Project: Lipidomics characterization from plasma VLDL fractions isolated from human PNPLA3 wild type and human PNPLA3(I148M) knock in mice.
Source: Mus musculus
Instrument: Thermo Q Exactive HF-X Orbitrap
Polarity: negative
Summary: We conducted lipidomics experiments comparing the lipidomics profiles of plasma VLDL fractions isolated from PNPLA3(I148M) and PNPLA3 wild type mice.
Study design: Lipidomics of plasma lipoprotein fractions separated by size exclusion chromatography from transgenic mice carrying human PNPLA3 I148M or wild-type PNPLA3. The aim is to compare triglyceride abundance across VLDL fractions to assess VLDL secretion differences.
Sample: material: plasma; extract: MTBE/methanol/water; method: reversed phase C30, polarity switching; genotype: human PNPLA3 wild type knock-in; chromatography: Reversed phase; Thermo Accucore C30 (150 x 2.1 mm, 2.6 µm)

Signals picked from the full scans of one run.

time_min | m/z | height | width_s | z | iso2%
3.35 | 590.8981 | 6.3e4 | 32 | - | -
3.37 | 540.9242 | 7.2e4 | 33 | - | -
3.37 | 638.8135 | 5.9e4 | 23 | - | -
3.37 | 598.9223 | 5.7e4 | 9 | - | -
3.37 | 566.3471 | 5.6e4 | 11 | - | -
3.38 | 652.8292 | 9.2e4 | 20 | - | -
3.40 | 248.7305 | 1.1e5 | 21 | - | -
3.40 | 249.2138 | 6.8e4 | 13 | - | -
3.43 | 224.9800 | 9.9e4 | 21 | - | -
3.43 | 242.1766 | 5.8e4 | 9 | - | -
3.44 | 508.8935 | 7.3e4 | 32 | - | -
3.44 | 250.9807 | 5.9e4 | 30 | - | -
3.44 | 534.8671 | 5.7e4 | 18 | - | -
3.46 | 321.2107 | 6.5e4 | 13 | - | -
3.47 | 249.0020 | 1.8e5 | 17 | - | -
3.47 | 371.8766 | 1.4e5 | 106 | - | -
3.47 | 492.8564 | 7.4e4 | 26 | - | -
3.47 | 658.8202 | 6.7e4 | 35 | - | -
3.49 | 616.8703 | 7.4e4 | 34 | - | -
3.49 | 262.9896 | 6.8e4 | 13 | - | -
3.49 | 331.9731 | 6.2e4 | 20 | - | -
3.49 | 249.1196 | 5.9e4 | 7 | - | -
3.49 | 200.9191 | 5.8e4 | 13 | - | -
3.50 | 424.8888 | 2.1e5 | 217 | - | -
3.50 | 484.3327 | 1.9e5 | 8 | - | -
3.53 | 394.8910 | 5.8e4 | 20 | - | -
3.55 | 248.9452 | 1.6e5 | 9 | - | -
3.55 | 486.9523 | 7.0e4 | 45 | - | -
3.56 | 728.4370 | 9.7e4 | 9 | - | -
3.56 | 460.8921 | 6.2e4 | 8 | - | -
3.56 | 226.9656 | 5.6e4 | 28 | - | -
3.62 | 242.1766 | 6.8e4 | 8 | - | -
3.62 | 472.9111 | 5.8e4 | 39 | - | -
3.64 | 446.9065 | 6.8e4 | 36 | - | -
3.65 | 229.0375 | 6.1e4 | 7 | - | -
3.65 | 544.8469 | 5.8e4 | 18 | - | -
3.65 | 438.8081 | 5.5e4 | 8 | - | -
3.65 | 212.9790 | 5.5e4 | 42 | - | -
3.67 | 224.9818 | 9.8e4 | 11 | - | -
3.67 | 284.9430 | 7.3e4 | 22 | - | -
3.68 | 248.9495 | 1.5e5 | 23 | - | -
3.73 | 249.1173 | 6.3e4 | 44 | - | -
3.74 | 556.8716 | 6.5e4 | 39 | - | -
3.76 | 244.0554 | 6.6e4 | 19 | - | -
3.80 | 224.9803 | 1.1e5 | 29 | - | -
3.85 | 480.9613 | 6.0e4 | 38 | - | -
3.86 | 680.4155 | 1.8e5 | 19 | - | -
3.88 | 335.8919 | 5.9e4 | 16 | - | -
3.91 | 681.4196 | 7.8e4 | 24 | - | -
3.91 | 248.7321 | 6.3e4 | 7 | - | -
3.91 | 534.8675 | 5.7e4 | 14 | - | -
3.92 | 248.8280 | 6.3e4 | 10 | - | -
3.93 | 248.9408 | 2.1e5 | 20 | - | -
3.93 | 534.9316 | 7.6e4 | 121 | - | -
3.95 | 638.8129 | 6.3e4 | 7 | - | -
3.95 | 204.9566 | 5.8e4 | 18 | - | -
3.96 | 250.9806 | 7.9e4 | 29 | - | -
3.96 | 229.0376 | 7.2e4 | 15 | - | -
3.96 | 590.8981 | 5.6e4 | 18 | - | -
3.98 | 348.8579 | 7.2e4 | 11 | - | -
3.98 | 331.9732 | 6.0e4 | 29 | - | -
3.99 | 610.8431 | 7.6e4 | 54 | - | -
4.01 | 390.8219 | 9.2e4 | 26 | - | -
4.01 | 540.9237 | 5.5e4 | 24 | - | -
4.02 | 227.0281 | 6.0e4 | 35 | - | -
4.04 | 456.8984 | 7.3e4 | 51 | - | -
4.04 | 250.1603 | 6.8e4 | 24 | - | -
4.04 | 242.1767 | 5.8e4 | 18 | - | -
4.04 | 494.8530 | 5.6e4 | 18 | - | -
4.05 | 239.9028 | 6.5e4 | 8 | - | -
4.05 | 285.9094 | 5.8e4 | 50 | - | -
4.07 | 249.0516 | 1.4e5 | 9 | - | -
4.07 | 249.2190 | 5.7e4 | 11 | - | -
4.11 | 225.8972 | 1.8e5 | 4 | - | -
4.11 | 236.9299 | 1.7e5 | 7 | - | -
4.11 | 215.8683 | 1.3e5 | 4 | - | -
4.11 | 303.9139 | 1.1e5 | 4 | - | -
4.11 | 217.8656 | 9.4e4 | 5 | - | -
4.11 | 237.9308 | 7.0e4 | 12 | - | -
4.13 | 481.9235 | 8.3e4 | 13 | - | -
4.13 | 794.9522 | 6.9e4 | 16 | - | -
4.13 | 235.9192 | 5.6e4 | 19 | - | -
4.14 | 212.9649 | 7.5e4 | 70 | - | -
4.14 | 229.0081 | 7.2e4 | 42 | - | -
4.14 | 490.8587 | 5.5e4 | 12 | - | -
4.16 | 219.0984 | 7.3e4 | 12 | - | -
4.17 | 616.8705 | 6.3e4 | 26 | - | -
4.17 | 244.0553 | 6.0e4 | 7 | - | -
4.19 | 642.8075 | 9.2e4 | 16 | - | -
4.19 | 243.0607 | 6.4e4 | 16 | - | -
4.20 | 844.9483 | 8.8e4 | 37 | - | -
4.23 | 272.8987 | 5.6e4 | 9 | - | -
4.25 | 248.7306 | 8.7e4 | 19 | - | -
4.28 | 356.8885 | 7.3e4 | 30 | - | -
4.29 | 542.8538 | 8.3e4 | 126 | - | -
4.29 | 794.9512 | 7.4e4 | 15 | - | -
4.29 | 248.8276 | 6.3e4 | 29 | - | -
4.29 | 634.8810 | 5.9e4 | 61 | - | -
4.31 | 380.9313 | 1.0e5 | 205 | - | -
4.31 | 438.8080 | 7.6e4 | 14 | - | -
4.31 | 227.0282 | 6.1e4 | 13 | - | -
4.31 | 504.8747 | 5.8e4 | 11 | - | -
4.32 | 338.2709 | 1.9e5 | 7 | - | -
4.32 | 490.8589 | 6.1e4 | 29 | - | -
4.32 | 212.9791 | 5.8e4 | 11 | - | -
4.37 | 249.0018 | 2.3e5 | 28 | - | -
4.37 | 492.8563 | 8.2e4 | 61 | - | -
4.37 | 632.8828 | 5.9e4 | 10 | - | -
4.38 | 248.9422 | 2.2e5 | 48 | - | -
4.38 | 248.9495 | 1.8e5 | 6 | - | -
4.38 | 359.9031 | 7.1e4 | 18 | - | -
4.38 | 244.0553 | 5.7e4 | 8 | - | -
4.38 | 638.8125 | 5.6e4 | 9 | - | -
4.40 | 652.8291 | 9.3e4 | 37 | - | -
4.40 | 250.1602 | 6.5e4 | 38 | - | -
4.45 | 224.9797 | 1.0e5 | 11 | - | -
4.45 | 561.8793 | 7.8e4 | 12 | - | -
4.47 | 250.9807 | 8.4e4 | 36 | - | -
4.47 | 242.1766 | 6.2e4 | 10 | - | -
4.48 | 456.8981 | 7.4e4 | 33 | - | -
4.48 | 245.9891 | 6.7e4 | 17 | - | -
4.48 | 505.9041 | 5.8e4 | 16 | - | -
4.50 | 249.9634 | 6.9e4 | 4 | - | -
4.50 | 235.9192 | 6.6e4 | 11 | - | -
4.50 | 481.9236 | 5.7e4 | 34 | - | -
4.54 | 514.9218 | 1.0e5 | 70 | - | -
4.54 | 540.9241 | 7.9e4 | 23 | - | -
4.54 | 248.8305 | 6.1e4 | 9 | - | -
4.54 | 584.8411 | 5.6e4 | 11 | - | -
4.56 | 494.8721 | 6.3e4 | 12 | - | -
4.57 | 326.2706 | 1.2e5 | 10 | - | -
4.59 | 208.0726 | 6.5e4 | 17 | - | -
4.62 | 348.8576 | 7.3e4 | 55 | - | -
4.63 | 235.9193 | 7.2e4 | 28 | - | -
4.65 | 284.9430 | 8.0e4 | 34 | - | -
4.65 | 249.1176 | 7.4e4 | 25 | - | -
4.65 | 242.1766 | 6.5e4 | 10 | - | -
4.66 | 356.9141 | 6.8e4 | 9 | - | -
4.66 | 460.8921 | 6.3e4 | 17 | - | -
4.68 | 248.9495 | 1.9e5 | 23 | - | -
4.68 | 561.8783 | 5.6e4 | 11 | - | -
4.74 | 249.0065 | 2.1e5 | 12 | - | -
4.74 | 556.8714 | 8.6e4 | 7 | - | -
4.75 | 438.8082 | 5.6e4 | 16 | - | -
4.80 | 362.8761 | 7.7e4 | 5 | - | -
4.80 | 794.9522 | 5.6e4 | 11 | - | -
4.81 | 480.9610 | 8.1e4 | 44 | - | -
4.81 | 248.8289 | 8.0e4 | 21 | - | -
4.81 | 212.9648 | 7.4e4 | 38 | - | -
4.81 | 634.8807 | 7.4e4 | 28 | - | -
4.81 | 356.8886 | 6.2e4 | 7 | - | -
4.81 | 249.1189 | 6.2e4 | 15 | - | -
4.83 | 371.1192 | 6.7e4 | 42 | - | -
4.83 | 346.9969 | 5.8e4 | 11 | - | -
4.86 | 249.0027 | 2.0e5 | 10 | - | -
4.86 | 616.8706 | 8.0e4 | 29 | - | -
4.86 | 632.8831 | 5.9e4 | 14 | - | -
4.87 | 460.8918 | 6.4e4 | 5 | - | -
4.89 | 244.0556 | 7.2e4 | 14 | - | -
4.89 | 394.8910 | 7.0e4 | 14 | - | -
4.90 | 248.8268 | 7.0e4 | 7 | - | -
4.90 | 636.8786 | 5.9e4 | 10 | - | -
4.92 | 584.8414 | 8.1e4 | 26 | - | -
4.93 | 242.1766 | 5.7e4 | 10 | - | -
4.93 | 201.0990 | 5.5e4 | 14 | - | -
4.96 | 554.9391 | 5.9e4 | 21 | - | -
4.96 | 227.0280 | 5.8e4 | 13 | - | -
4.98 | 481.9236 | 6.0e4 | 9 | - | -
4.99 | 248.9447 | 2.2e5 | 10 | - | -
4.99 | 638.8127 | 9.5e4 | 10 | - | -
4.99 | 230.0414 | 6.4e4 | 21 | - | -
4.99 | 243.0606 | 5.9e4 | 16 | - | -
5.01 | 249.0070 | 2.2e5 | 13 | - | -
5.01 | 248.9495 | 1.7e5 | 16 | - | -
5.02 | 249.1211 | 5.6e4 | 12 | - | -
5.05 | 339.9046 | 1.9e5 | 323 | - | -
5.05 | 486.9524 | 8.0e4 | 60 | - | -
5.05 | 226.9656 | 7.5e4 | 49 | - | -
5.05 | 346.9972 | 6.4e4 | 17 | - | -
5.05 | 356.8881 | 6.2e4 | 11 | - | -
5.05 | 253.1449 | 5.9e4 | 9 | - | -
5.10 | 212.9790 | 7.4e4 | 47 | - | -
5.10 | 239.9028 | 7.0e4 | 11 | - | -
5.11 | 331.9733 | 6.1e4 | 10 | - | -
5.16 | 224.8034 | 7.1e4 | 19 | - | -
5.17 | 472.9112 | 7.6e4 | 43 | - | -
5.20 | 249.1170 | 5.5e4 | 9 | - | -
5.22 | 200.9192 | 5.7e4 | 17 | - | -
5.23 | 348.8573 | 7.4e4 | 36 | - | -
5.25 | 242.1766 | 6.6e4 | 8 | - | -
5.26 | 621.8683 | 1.0e5 | 4 | - | -
5.26 | 590.8980 | 8.7e4 | 12 | - | -
5.26 | 602.8538 | 8.1e4 | 60 | - | -
5.26 | 357.0908 | 7.2e4 | 7 | - | -
5.26 | 376.0680 | 6.4e4 | 16 | - | -
5.26 | 587.9074 | 5.8e4 | 7 | - | -
5.27 | 248.9404 | 2.1e5 | 5 | - | -
5.27 | 586.8382 | 8.8e4 | 28 | - | -
5.27 | 584.8414 | 6.6e4 | 25 | - | -
5.27 | 250.9807 | 6.2e4 | 23 | - | -
5.29 | 522.9101 | 9.2e4 | 47 | - | -
5.30 | 508.8939 | 8.9e4 | 19 | - | -
5.30 | 250.1605 | 6.2e4 | 34 | - | -
5.30 | 304.9144 | 5.8e4 | 8 | - | -
5.30 | 590.8321 | 5.7e4 | 8 | - | -
5.32 | 249.0235 | 1.2e5 | 34 | - | -
5.32 | 224.9769 | 1.2e5 | 63 | - | -
5.32 | 588.8355 | 7.0e4 | 50 | - | -
5.32 | 561.8783 | 6.1e4 | 13 | - | -
5.32 | 243.0605 | 5.8e4 | 30 | - | -
5.33 | 636.8778 | 7.5e4 | 4 | - | -
5.33 | 224.8034 | 6.2e4 | 18 | - | -
5.33 | 573.8912 | 5.7e4 | 6 | - | -
5.35 | 248.9495 | 1.9e5 | 27 | - | -
5.35 | 534.9315 | 9.1e4 | 83 | - | -
5.35 | 600.9191 | 7.2e4 | 17 | - | -
5.36 | 576.8830 | 7.0e4 | 65 | - | -
5.36 | 548.8831 | 6.5e4 | 41 | - | -
5.36 | 616.8698 | 5.9e4 | 18 | - | -
5.39 | 262.9900 | 5.7e4 | 8 | - | -
5.39 | 285.9094 | 5.7e4 | 8 | - | -
5.41 | 548.9481 | 5.7e4 | 11 | - | -
5.45 | 542.8535 | 6.6e4 | 75 | - | -
5.47 | 505.9040 | 9.4e4 | 15 | - | -
5.47 | 346.9972 | 7.0e4 | 16 | - | -
5.50 | 284.9431 | 6.3e4 | 15 | - | -
5.51 | 249.1169 | 7.9e4 | 11 | - | -
5.53 | 248.8289 | 7.8e4 | 37 | - | -
5.53 | 508.8690 | 5.6e4 | 10 | - | -
5.54 | 249.9638 | 6.4e4 | 7 | - | -
5.54 | 623.8656 | 5.7e4 | 12 | - | -
5.56 | 248.9386 | 1.7e5 | 11 | - | -
5.56 | 556.8712 | 9.2e4 | 56 | - | -
5.56 | 540.9238 | 7.9e4 | 93 | - | -
5.56 | 616.8704 | 7.6e4 | 15 | - | -
5.56 | 304.9146 | 6.2e4 | 11 | - | -
5.56 | 357.0907 | 6.1e4 | 16 | - | -
5.57 | 249.0024 | 2.0e5 | 9 | - | -
5.59 | 245.9891 | 6.0e4 | 20 | - | -
5.60 | 248.7305 | 1.2e5 | 58 | - | -
5.60 | 573.8911 | 5.8e4 | 16 | - | -
5.62 | 390.8220 | 7.8e4 | 39 | - | -
5.62 | 226.9657 | 7.5e4 | 50 | - | -
5.63 | 250.9807 | 7.3e4 | 21 | - | -
5.63 | 285.9094 | 7.2e4 | 28 | - | -
5.63 | 582.8829 | 6.7e4 | 11 | - | -
5.65 | 621.8676 | 7.4e4 | 12 | - | -
5.65 | 230.0416 | 5.9e4 | 46 | - | -
5.66 | 248.9448 | 2.2e5 | 11 | - | -
5.66 | 212.9649 | 8.0e4 | 35 | - | -
5.66 | 514.8937 | 6.4e4 | 8 | - | -
5.68 | 356.9142 | 6.4e4 | 22 | - | -
5.69 | 251.0918 | 6.3e4 | 4 | - | -
5.69 | 470.9129 | 6.1e4 | 23 | - | -
5.69 | 272.0509 | 5.9e4 | 28 | - | -
5.69 | 600.9196 | 5.6e4 | 13 | - | -
5.78 | 224.9781 | 9.6e4 | 4 | - | -
5.78 | 224.8034 | 6.9e4 | 15 | - | -
5.79 | 548.9481 | 6.5e4 | 26 | - | -
5.81 | 490.8591 | 9.2e4 | 20 | - | -
5.81 | 584.8411 | 6.9e4 | 28 | - | -
5.82 | 566.8928 | 6.5e4 | 7 | - | -
5.82 | 251.0918 | 6.2e4 | 12 | - | -
5.82 | 346.9970 | 5.9e4 | 7 | - | -
5.88 | 472.9117 | 6.5e4 | 21 | - | -
5.91 | 249.2144 | 6.5e4 | 17 | - | -
5.91 | 644.8048 | 6.4e4 | 15 | - | -
5.93 | 514.8940 | 8.2e4 | 28 | - | -
5.94 | 390.8218 | 6.7e4 | 17 | - | -
5.96 | 244.1141 | 5.6e4 | 8 | - | -
5.97 | 393.9432 | 6.0e4 | 7 | - | -
5.97 | 316.0963 | 5.7e4 | 35 | - | -
5.99 | 446.9066 | 8.2e4 | 33 | - | -
5.99 | 229.0081 | 5.8e4 | 5 | - | -
6.00 | 230.9561 | 6.1e4 | 12 | - | -
6.00 | 556.8713 | 6.0e4 | 27 | - | -
6.02 | 250.1603 | 6.7e4 | 11 | - | -
6.02 | 668.8418 | 6.4e4 | 10 | - | -
6.02 | 621.8679 | 6.0e4 | 20 | - | -
6.02 | 508.8697 | 5.8e4 | 11 | - | -
6.03 | 638.8126 | 5.6e4 | 18 | - | -
6.09 | 236.9296 | 8.4e4 | 14 | - | -
6.09 | 508.8933 | 7.4e4 | 46 | - | -
6.09 | 357.0906 | 6.6e4 | 11 | - | -
6.09 | 548.8831 | 6.6e4 | 8 | - | -
6.09 | 245.9891 | 6.4e4 | 35 | - | -
6.09 | 316.9611 | 5.5e4 | 20 | - | -
6.11 | 224.9729 | 1.1e5 | 11 | - | -
6.11 | 348.8574 | 6.6e4 | 27 | - | -
6.11 | 235.9193 | 6.2e4 | 16 | - | -
6.12 | 247.7951 | 7.1e4 | 18 | - | -
6.12 | 490.8589 | 6.6e4 | 11 | - | -
6.12 | 587.9069 | 5.9e4 | 5 | - | -
6.14 | 229.0081 | 5.7e4 | 12 | - | -
6.15 | 554.9390 | 5.6e4 | 10 | - | -
6.16 | 248.8310 | 7.9e4 | 13 | - | -
6.16 | 284.9430 | 6.9e4 | 29 | - | -
6.16 | 249.1204 | 6.2e4 | 6 | - | -
6.18 | 224.8034 | 6.6e4 | 20 | - | -
6.21 | 248.9495 | 1.7e5 | 4 | - | -
6.21 | 248.8279 | 7.8e4 | 33 | - | -
6.22 | 248.7299 | 1.1e5 | 24 | - | -
6.22 | 204.9566 | 5.5e4 | 6 | - | -
6.22 | 452.9237 | 5.5e4 | 9 | - | -
6.24 | 249.2140 | 8.5e4 | 7 | - | -
6.24 | 438.8079 | 6.5e4 | 24 | - | -
6.24 | 253.1449 | 6.1e4 | 10 | - | -
6.28 | 236.9298 | 6.3e4 | 22 | - | -
6.31 | 242.1766 | 7.3e4 | 50 | - | -
6.31 | 230.9560 | 6.8e4 | 12 | - | -
6.31 | 225.7954 | 5.5e4 | 7 | - | -
6.36 | 356.9141 | 6.3e4 | 28 | - | -
6.37 | 514.9218 | 1.1e5 | 58 | - | -
6.37 | 248.9368 | 1.1e5 | 6 | - | -
6.40 | 490.8589 | 6.4e4 | 9 | - | -
6.43 | 249.0098 | 1.4e5 | 4 | - | -
6.43 | 331.9732 | 8.2e4 | 82 | - | -
6.43 | 346.9974 | 7.2e4 | 28 | - | -
6.43 | 390.8220 | 6.1e4 | 12 | - | -
6.45 | 250.9807 | 7.4e4 | 45 | - | -
6.45 | 574.8184 | 5.6e4 | 24 | - | -
6.48 | 561.8787 | 6.3e4 | 12 | - | -
6.49 | 616.8705 | 1.3e5 | 83 | - | -
6.49 | 644.8050 | 8.8e4 | 97 | - | -
6.49 | 249.9634 | 6.8e4 | 6 | - | -
6.51 | 466.9451 | 1.4e5 | 44 | - | -
6.51 | 540.9240 | 1.2e5 | 26 | - | -
6.51 | 554.9393 | 1.0e5 | 11 | - | -
6.51 | 346.8847 | 8.4e4 | 18 | - | -
6.51 | 346.8601 | 7.6e4 | 78 | - | -
6.51 | 756.9455 | 7.6e4 | 7 | - | -
6.51 | 201.0989 | 7.2e4 | 9 | - | -
6.51 | 230.0416 | 6.4e4 | 6 | - | -
6.51 | 920.9518 | 5.8e4 | 5 | - | -
6.52 | 552.9425 | 2.3e5 | 9 | - | -
6.52 | 538.9268 | 2.2e5 | 29 | - | -
6.52 | 506.8971 | 2.1e5 | 96 | - | -
6.52 | 568.8933 | 2.1e5 | 27 | - | -
6.52 | 550.9456 | 1.9e5 | 34 | - | -
6.52 | 554.8743 | 1.8e5 | 104 | - | -
6.52 | 642.8074 | 1.4e5 | 30 | - | -
6.52 | 576.8827 | 1.2e5 | 9 | - | -
6.52 | 598.9224 | 8.5e4 | 17 | - | -
6.52 | 251.0918 | 8.4e4 | 27 | - | -
6.52 | 650.8313 | 7.5e4 | 12 | - | -
6.52 | 838.9489 | 7.4e4 | 25 | - | -
6.52 | 672.8363 | 7.3e4 | 12 | - | -
6.54 | 468.9423 | 2.3e5 | 73 | - | -
6.54 | 652.8291 | 2.2e5 | 80 | - | -
6.54 | 550.8805 | 2.1e5 | 85 | - | -
6.54 | 536.9297 | 2.0e5 | 68 | - | -
6.54 | 536.8645 | 1.7e5 | 78 | - | -
6.54 | 624.8589 | 1.7e5 | 19 | - | -
6.54 | 582.9097 | 1.6e5 | 35 | - | -
6.54 | 610.8431 | 1.5e5 | 26 | - | -
6.54 | 640.8103 | 1.5e5 | 31 | - | -
6.54 | 590.8983 | 1.2e5 | 43 | - | -
6.54 | 690.7840 | 1.1e5 | 17 | - | -
6.54 | 632.8837 | 1.1e5 | 74 | - | -
6.54 | 542.8539 | 1.0e5 | 77 | - | -
6.54 | 794.9513 | 1.0e5 | 20 | - | -
6.54 | 636.8779 | 9.8e4 | 50 | - | -
6.54 | 250.1603 | 9.2e4 | 34 | - | -
6.54 | 602.9170 | 7.6e4 | 13 | - | -
6.54 | 666.8447 | 7.6e4 | 12 | - | -
6.54 | 247.7950 | 7.4e4 | 11 | - | -
6.54 | 242.1766 | 7.2e4 | 15 | - | -
6.54 | 504.8772 | 7.1e4 | 21 | - | -
6.55 | 638.8130 | 1.4e5 | 12 | - | -
6.55 | 588.8357 | 1.1e5 | 35 | - | -
6.55 | 668.8424 | 1.1e5 | 77 | - | -
6.55 | 634.8812 | 1.1e5 | 94 | - | -
6.55 | 584.8413 | 9.9e4 | 72 | - | -
6.55 | 670.8387 | 8.9e4 | 19 | - | -
6.55 | 508.8693 | 5.6e4 | 5 | - | -
6.56 | 692.7815 | 6.2e4 | 11 | - | -
6.56 | 626.8567 | 5.9e4 | 6 | - | -
6.58 | 619.8703 | 7.8e4 | 21 | - | -
6.58 | 384.9489 | 7.1e4 | 11 | - | -
6.61 | 571.8936 | 9.0e4 | 29 | - | -
6.61 | 590.8320 | 8.6e4 | 21 | - | -
6.61 | 530.9348 | 6.8e4 | 6 | - | -
6.61 | 566.8927 | 6.5e4 | 16 | - | -
6.61 | 359.1081 | 6.3e4 | 29 | - | -
6.62 | 251.0918 | 8.0e4 | 10 | - | -
6.62 | 353.9547 | 7.2e4 | 12 | - | -
6.64 | 548.9487 | 8.7e4 | 19 | - | -
6.64 | 460.8922 | 8.2e4 | 21 | - | -
6.64 | 376.0681 | 7.8e4 | 19 | - | -
6.64 | 660.8188 | 6.6e4 | 8 | - | -
6.64 | 212.9108 | 5.8e4 | 9 | - | -
6.65 | 354.3021 | 1.3e5 | 7 | - | -
6.65 | 548.8831 | 8.5e4 | 79 | - | -
6.65 | 534.8670 | 7.8e4 | 23 | - | -
6.65 | 301.5255 | 7.0e4 | 24 | - | -
6.65 | 267.0680 | 6.1e4 | 12 | - | -
6.67 | 534.9316 | 1.2e5 | 26 | - | -
6.67 | 492.8564 | 1.0e5 | 89 | - | -
6.67 | 249.2138 | 8.1e4 | 11 | - | -
6.67 | 532.9321 | 6.7e4 | 20 | - | -
